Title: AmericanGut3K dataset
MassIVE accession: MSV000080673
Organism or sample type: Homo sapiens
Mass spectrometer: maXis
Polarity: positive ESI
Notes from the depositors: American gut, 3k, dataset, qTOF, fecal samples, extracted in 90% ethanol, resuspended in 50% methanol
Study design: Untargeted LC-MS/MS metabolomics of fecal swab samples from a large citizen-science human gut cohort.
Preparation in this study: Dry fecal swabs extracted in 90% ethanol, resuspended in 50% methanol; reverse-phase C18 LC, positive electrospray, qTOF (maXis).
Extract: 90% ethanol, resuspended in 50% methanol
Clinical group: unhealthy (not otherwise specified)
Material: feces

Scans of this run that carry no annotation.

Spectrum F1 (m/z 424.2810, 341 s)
STRONG, above 10% of base peak:
191.0911 / 199.1692 / 252.2719 / 406.2679 / 419.1842 / 424.2848
WEAK, below 10%:
97.0991 / 105.0680 / 119.0829 / 121.1029 / 158.9750 / 166.0844 / 169.0630 / 171.1370 / 200.1702 / 203.0695 / 224.1066 / 227.2038 / 230.1740 / 238.1078 / 252.1232 / 270.2801 / 273.0814 / 304.1650 / 324.1428 / 350.2430 / 351.2039 / 351.2520 / 362.3002 / 377.7423 / 390.2380 / 391.2961 / 401.1646 / 406.7253 / 407.2753 / 422.3382

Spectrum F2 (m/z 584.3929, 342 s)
STRONG, above 10% of base peak:
199.1692 / 569.3958
WEAK, below 10%:
133.0871 / 177.1105 / 200.1700 / 210.1109 / 313.2710 / 548.3714 / 566.3801 / 570.3927

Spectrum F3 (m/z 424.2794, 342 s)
STRONG, above 10% of base peak:
252.2701 / 350.2440 / 385.1762 / 424.2833
WEAK, below 10%:
97.1009 / 99.0272 / 125.0009 / 133.0894 / 135.1212 / 139.1427 / 140.0737 / 145.0985 / 150.0590 / 163.1472 / 191.1134 / 200.1766 / 221.1528 / 240.9890 / 247.1767 / 252.1328 / 256.2136 / 270.2853 / 271.2694 / 277.0168 / 283.2589 / 284.1752 / 325.2135 / 344.1761 / 363.2487 / 364.2145 / 365.2429 / 401.1657 / 401.2534 / 406.2755 / 408.3024 / 419.1856

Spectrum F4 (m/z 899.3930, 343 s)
STRONG, above 10% of base peak:
89.0584 / 207.1207 / 263.1537 / 265.1638 / 277.1932 / 337.2205 / 394.2127 / 457.2484 / 515.3265 / 528.3112 / 599.2966 / 710.9503 / 732.9302 / 779.3360 / 819.3799 / 837.3880 / 839.3816 / 840.4127 / 895.4510 / 897.4228 / 899.3879
WEAK, below 10%:
121.1030 / 199.1275 / 199.2159 / 240.1818 / 279.2054 / 338.2094 / 386.3410 / 401.2445 / 477.2590 / 507.3775 / 657.3132 / 698.1938 / 802.4045 / 804.5699 / 836.3674

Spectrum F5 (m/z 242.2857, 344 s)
STRONG, above 10% of base peak:
85.1001 / 242.2847
WEAK, below 10%:
139.0719 / 183.0974 / 185.8903 / 197.1921 / 223.1711 / 224.8801

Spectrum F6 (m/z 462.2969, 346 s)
STRONG, above 10% of base peak:
149.1349 / 290.2888 / 308.2979 / 309.3062 / 419.1754 / 433.2004 / 435.1517 / 460.2890 / 462.2943
WEAK, below 10%:
76.9712 / 81.0683 / 105.0812 / 107.0856 / 129.0683 / 142.0315 / 155.0113 / 166.0877 / 177.1335 / 213.1283 / 223.1127 / 245.2317 / 254.0265 / 283.1521 / 290.0209 / 300.7833 / 321.1235 / 329.2556 / 352.7217 / 354.1841 / 401.1575 / 415.1904 / 451.2150 / 456.2101 / 456.9512 / 458.1691 / 458.3662

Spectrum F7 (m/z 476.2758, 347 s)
STRONG, above 10% of base peak:
313.2737 / 415.2188 / 433.2325 / 434.2352 / 473.2923 / 476.2772
WEAK, below 10%:
95.0843 / 102.1379 / 109.1035 / 117.0731 / 119.0848 / 123.1283 / 146.0068 / 149.1313 / 157.0981 / 161.1337 / 177.1240 / 185.0423 / 193.0992 / 199.1656 / 203.1332 / 205.0852 / 207.1119 / 314.2668 / 325.1808 / 343.1491 / 354.3182 / 416.2284 / 425.3554 / 435.2401 / 449.1504 / 454.1658 / 458.2835 / 459.3084 / 473.2682 / 474.2647

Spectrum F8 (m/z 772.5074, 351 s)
STRONG, above 10% of base peak:
117.0902 / 133.0898 / 171.1374 / 175.1342 / 215.1258 / 769.3978 / 769.4685 / 772.5066
WEAK, below 10%:
99.1158 / 141.1623 / 172.1440 / 173.1405 / 177.1097 / 197.1205 / 198.1482 / 200.1772 / 215.1608 / 223.1483 / 233.1771 / 259.1526 / 265.1704 / 281.2505 / 291.2161 / 299.2475 / 303.1744 / 323.8220 / 391.2723 / 526.7483 / 553.2874 / 590.6270 / 658.8804 / 693.4705 / 741.9368 / 768.3107 / 768.4813 / 770.4163

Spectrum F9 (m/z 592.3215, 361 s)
STRONG, above 10% of base peak:
180.1021 / 299.1389 / 301.1544 / 302.1573 / 303.1693 / 466.2340
WEAK, below 10%:
181.1049 / 273.1593 / 304.1733 / 467.2359 / 592.3231

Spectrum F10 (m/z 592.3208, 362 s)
STRONG, above 10% of base peak:
180.1021 / 301.1544 / 302.1577 / 303.1692 / 466.2338
WEAK, below 10%:
181.1041 / 273.1588 / 299.1391 / 304.1729 / 592.3209

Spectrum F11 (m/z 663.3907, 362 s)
STRONG, above 10% of base peak:
133.0864 / 663.3945
WEAK, below 10%:
80.0560 / 89.0609 / 144.0735 / 147.0792 / 155.1904 / 181.0829 / 183.1183 / 184.0646 / 188.1056 / 199.1659 / 205.0891 / 221.1386 / 232.1294 / 243.1494 / 251.0807 / 268.1535 / 274.1821 / 276.9984 / 297.2415 / 325.1251 / 327.2567 / 385.1747 / 560.8189 / 580.8547 / 602.3487 / 629.7202 / 659.1230 / 659.7137 / 660.4084 / 660.4362 / 660.7457 / 661.2323 / 661.4178 / 661.7252

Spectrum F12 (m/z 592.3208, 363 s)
STRONG, above 10% of base peak:
180.1019 / 301.1547 / 302.1579 / 303.1699 / 466.2344
WEAK, below 10%:
273.1602 / 299.1388 / 304.1736 / 467.2379 / 592.3204

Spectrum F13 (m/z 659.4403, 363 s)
STRONG, above 10% of base peak:
199.1705 / 659.4459
WEAK, below 10%:
89.0571 / 115.0755 / 117.0881 / 124.0783 / 133.0847 / 133.1079 / 137.0636 / 161.1198 / 175.1331 / 177.1090 / 200.1663 / 200.2479 / 205.1020 / 219.1463 / 221.1379 / 232.1401 / 235.0839 / 247.2080 / 254.1492 / 267.1946 / 288.1574 / 289.1902 / 301.1615 / 331.2854 / 376.7153 / 404.4543 / 482.2850 / 587.3024 / 622.3147 / 641.4105 / 657.4258 / 657.4606

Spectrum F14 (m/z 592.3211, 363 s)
STRONG, above 10% of base peak:
180.1018 / 301.1549 / 302.1582 / 303.1695 / 466.2346
WEAK, below 10%:
181.1048 / 273.1587 / 299.1394 / 304.1736 / 467.2373 / 592.3219

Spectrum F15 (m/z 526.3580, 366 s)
STRONG, above 10% of base peak:
199.1704 / 203.1773 / 341.3041 / 465.2484 / 526.3537
WEAK, below 10%:
89.0587 / 95.0878 / 106.0484 / 119.0829 / 133.0871 / 133.1064 / 135.1189 / 166.0896 / 200.1719 / 201.1765 / 227.1954 / 232.1322 / 271.1526 / 315.1362 / 345.2042 / 346.2119 / 354.3046 / 405.2235 / 466.2443 / 481.3375 / 523.2966 / 524.2885

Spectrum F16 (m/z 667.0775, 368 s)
STRONG, above 10% of base peak:
85.1020 / 87.0447 / 89.0599 / 102.0709 / 121.0655 / 127.1468 / 133.0854 / 144.0779 / 146.0947 / 147.0810 / 148.0848 / 165.0889 / 177.1125 / 199.1299 / 208.1405 / 209.1158 / 210.1181 / 221.1358 / 227.2046 / 247.2081 / 291.2340 / 307.2617 / 311.7041 / 333.2213 / 407.2054 / 451.2347 / 495.2530 / 647.2759 / 659.7548 / 660.0844 / 660.4224 / 661.7326 / 664.1057 / 665.4247 / 667.0745
WEAK, below 10%:
254.1410

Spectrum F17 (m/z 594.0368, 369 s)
STRONG, above 10% of base peak:
180.1018 / 301.1549 / 302.1580 / 303.1693 / 466.2341 / 591.3168
WEAK, below 10%:
89.0594 / 133.0861 / 177.1119 / 181.1052 / 273.1601 / 299.1387 / 304.1729 / 467.2369 / 592.3214 / 594.0305

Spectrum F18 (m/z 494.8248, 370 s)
STRONG, above 10% of base peak:
133.0867 / 227.2007 / 228.2037
WEAK, below 10%:
89.0601 / 177.1143 / 183.1746 / 486.3102 / 494.8214

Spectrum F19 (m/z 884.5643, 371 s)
STRONG, above 10% of base peak:
884.5646
WEAK, below 10%:
133.0859 / 227.2005 / 228.2050 / 229.2076 / 683.3853 / 880.6116 / 881.5341 / 881.6197 / 882.0300 / 882.5338

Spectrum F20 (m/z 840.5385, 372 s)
STRONG, above 10% of base peak:
840.5391
WEAK, below 10%:
227.2007 / 228.2036 / 229.2071 / 639.3540 / 836.5835 / 837.5026 / 837.5866 / 838.0037 / 838.5080

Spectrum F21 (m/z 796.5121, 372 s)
STRONG, above 10% of base peak:
796.5130
WEAK, below 10%:
89.0601 / 133.0862 / 227.2016 / 228.2039 / 229.2082 / 595.3323 / 792.5576 / 793.4785 / 793.5590 / 793.9791 / 794.4801

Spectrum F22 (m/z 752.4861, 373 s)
STRONG, above 10% of base peak:
752.4866
WEAK, below 10%:
227.2008 / 228.2056 / 359.2942 / 551.3033 / 749.4515 / 749.5337 / 749.9528

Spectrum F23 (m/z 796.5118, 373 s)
STRONG, above 10% of base peak:
796.5128
WEAK, below 10%:
227.2014 / 228.2034 / 595.3295 / 792.5591

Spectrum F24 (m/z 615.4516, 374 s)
STRONG, above 10% of base peak:
227.2007 / 228.2039 / 597.4208 / 615.4522
WEAK, below 10%:
89.0596 / 133.0858 / 598.4237

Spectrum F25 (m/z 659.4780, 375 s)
STRONG, above 10% of base peak:
227.2007 / 228.2040 / 641.4474 / 659.4776
WEAK, below 10%:
89.0598 / 133.0858 / 642.4508

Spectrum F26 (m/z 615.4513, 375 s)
STRONG, above 10% of base peak:
227.2008 / 228.2042 / 597.4220 / 615.4520
WEAK, below 10%:
89.0596 / 133.0858 / 598.4242

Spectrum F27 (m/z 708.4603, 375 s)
STRONG, above 10% of base peak:
708.4598
WEAK, below 10%:
227.2004 / 228.2040 / 507.2774

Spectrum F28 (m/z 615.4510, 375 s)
STRONG, above 10% of base peak:
227.2007 / 228.2041 / 597.4216 / 615.4512
WEAK, below 10%:
89.0596 / 133.0859 / 598.4249

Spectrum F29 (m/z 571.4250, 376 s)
STRONG, above 10% of base peak:
227.2008 / 228.2043 / 553.3956
WEAK, below 10%:
89.0598 / 133.0859 / 554.3977 / 571.4242

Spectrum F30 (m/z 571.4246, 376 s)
STRONG, above 10% of base peak:
227.2007 / 228.2040 / 553.3953 / 571.4253
WEAK, below 10%:
89.0598 / 133.0861 / 554.3984

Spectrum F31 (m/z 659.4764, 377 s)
STRONG, above 10% of base peak:
227.2008 / 228.2041 / 659.4781
WEAK, below 10%:
89.0599 / 133.0859 / 641.4493

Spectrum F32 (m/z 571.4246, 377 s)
STRONG, above 10% of base peak:
227.2007 / 228.2042 / 553.3953 / 571.4245
WEAK, below 10%:
89.0597 / 133.0858 / 554.3985

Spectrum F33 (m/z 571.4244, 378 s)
STRONG, above 10% of base peak:
227.2005 / 228.2034 / 553.3945
WEAK, below 10%:
89.0595 / 133.0859 / 554.3981 / 571.4250

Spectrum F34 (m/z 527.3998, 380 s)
STRONG, above 10% of base peak:
227.2006 / 228.2036 / 509.3676
WEAK, below 10%:
89.0596 / 133.0856 / 510.3738 / 527.3978

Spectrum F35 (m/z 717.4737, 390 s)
STRONG, above 10% of base peak:
89.0604 / 133.0861 / 306.2796 / 309.2799 / 714.4733 / 715.4545 / 717.4802
WEAK, below 10%:
87.0459 / 134.0896 / 144.0754 / 171.1216 / 175.1456 / 177.1088 / 185.1300 / 188.1080 / 213.1651 / 215.1778 / 227.2024 / 248.2140 / 283.2362 / 301.2676 / 324.2582 / 325.2706 / 341.2880 / 355.2624 / 385.3453 / 397.2411 / 577.2810 / 581.3672 / 639.3738 / 641.3865 / 697.5003 / 701.3940 / 714.5303 / 714.9733 / 715.5247

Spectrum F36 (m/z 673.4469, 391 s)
STRONG, above 10% of base peak:
310.2840 / 670.5105 / 671.4363 / 673.4483
WEAK, below 10%:
85.0990 / 89.0575 / 90.0660 / 121.0540 / 122.0673 / 133.0855 / 144.0747 / 161.0800 / 165.0967 / 177.1137 / 199.1056 / 210.1209 / 221.1369 / 222.1922 / 227.1980 / 247.2096 / 291.2336 / 299.1810 / 309.1994 / 309.2791 / 326.2771 / 370.2791 / 410.7080 / 435.2490 / 539.2822 / 592.0073 / 652.3752 / 657.3830 / 661.9573 / 670.3550 / 670.4332 / 670.9443

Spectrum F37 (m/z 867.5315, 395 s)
STRONG, above 10% of base peak:
227.1984 / 863.5568 / 865.5394 / 867.5258
WEAK, below 10%:
93.0730 / 97.1004 / 133.0850 / 175.0955 / 205.1050 / 211.1329 / 228.2045 / 229.1544 / 324.2567 / 325.2739 / 326.2722 / 350.0069 / 367.2926 / 398.2611 / 398.2992 / 421.2481 / 432.3482 / 433.2561 / 439.2310 / 492.3094 / 512.7460 / 579.3260 / 613.9016 / 732.4555 / 786.2474 / 821.5148 / 829.5468 / 852.1398 / 853.4669 / 864.5386 / 864.5806 / 865.4392

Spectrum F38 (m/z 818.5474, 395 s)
STRONG, above 10% of base peak:
227.2009 / 228.2028 / 818.5562
WEAK, below 10%:
101.0609 / 133.0862 / 145.1020 / 175.1506 / 185.1172 / 205.1006 / 253.2133 / 327.1908 / 523.2977 / 721.5172 / 814.5372 / 815.0153 / 815.5097 / 816.5001

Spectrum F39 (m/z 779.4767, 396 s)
STRONG, above 10% of base peak:
227.2005 / 775.5197 / 777.4973 / 779.4775
WEAK, below 10%:
89.0631 / 93.8957 / 117.0874 / 131.0848 / 133.0867 / 166.0921 / 175.1018 / 199.1250 / 228.2024 / 239.1819 / 247.2069 / 253.0742 / 283.2598 / 325.2693 / 407.1929 / 427.2586 / 457.3675 / 543.3367 / 543.8212 / 556.8521 / 603.3340 / 621.3908 / 678.4879 / 716.5007 / 734.4708 / 776.4805 / 776.9677 / 777.1494 / 777.2856 / 777.3421 / 777.4433

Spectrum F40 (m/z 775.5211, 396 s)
STRONG, above 10% of base peak:
227.2011 / 228.2029 / 775.5237
WEAK, below 10%:
89.0608 / 177.1118
